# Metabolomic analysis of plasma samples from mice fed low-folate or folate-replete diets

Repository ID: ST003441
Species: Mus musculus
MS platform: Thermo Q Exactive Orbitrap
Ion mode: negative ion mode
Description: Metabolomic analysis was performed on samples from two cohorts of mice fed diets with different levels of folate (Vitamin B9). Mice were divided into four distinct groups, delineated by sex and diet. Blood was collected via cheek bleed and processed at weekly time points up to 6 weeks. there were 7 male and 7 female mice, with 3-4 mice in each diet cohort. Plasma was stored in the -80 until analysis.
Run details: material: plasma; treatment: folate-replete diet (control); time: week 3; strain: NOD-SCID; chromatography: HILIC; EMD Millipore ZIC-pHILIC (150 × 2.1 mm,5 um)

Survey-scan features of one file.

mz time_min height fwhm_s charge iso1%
499.293 1.87 1.4e5 14 - -
221.086 1.87 1.2e5 6 - -
566.348 1.87 1.1e5 6 - -
250.146 1.89 3.7e5 10 - -
469.366 1.89 2.8e5 18 - -
543.329 1.89 2.7e5 14 - -
267.161 1.89 1.9e5 10 - -
431.220 1.89 1.8e5 18 - -
249.150 1.89 1.7e5 10 - -
559.337 1.91 4.2e5 17 - -
550.316 1.91 2.9e5 16 - -
252.161 1.91 2.5e5 8 - -
226.182 1.91 2.5e5 23 - -
365.141 1.91 1.9e5 13 - -
207.140 1.91 1.6e5 11 - -
905.578 1.91 1.5e5 18 - -
564.333 1.91 1.4e5 20 - -
409.210 1.91 1.3e5 14 - -
574.317 1.91 1.1e5 17 - -
928.574 1.93 3.4e5 20 1 44
211.134 1.93 2.9e5 15 - -
556.283 1.93 2.6e5 9 - -
932.605 1.93 2.4e5 16 1 57
954.590 1.93 2.1e5 16 - -
166.041 1.93 1.7e5 7 - -
436.284 1.93 1.7e5 17 - -
199.135 1.93 1.6e5 13 - -
429.302 1.93 1.5e5 6 - -
504.310 1.93 1.5e5 17 - -
270.172 1.93 1.4e5 14 - -
599.322 1.93 1.4e5 14 - -
339.689 1.93 1.3e5 15 - -
978.588 1.93 1.2e5 8 - -
661.390 1.93 1.1e5 8 - -
542.309 1.93 1.1e5 15 - -
958.622 1.93 9.8e4 8 - -
953.579 1.93 9.7e4 13 - -
149.097 1.95 2.7e5 11 - -
419.258 1.95 2.6e5 17 - -
503.301 1.95 2.4e5 14 - -
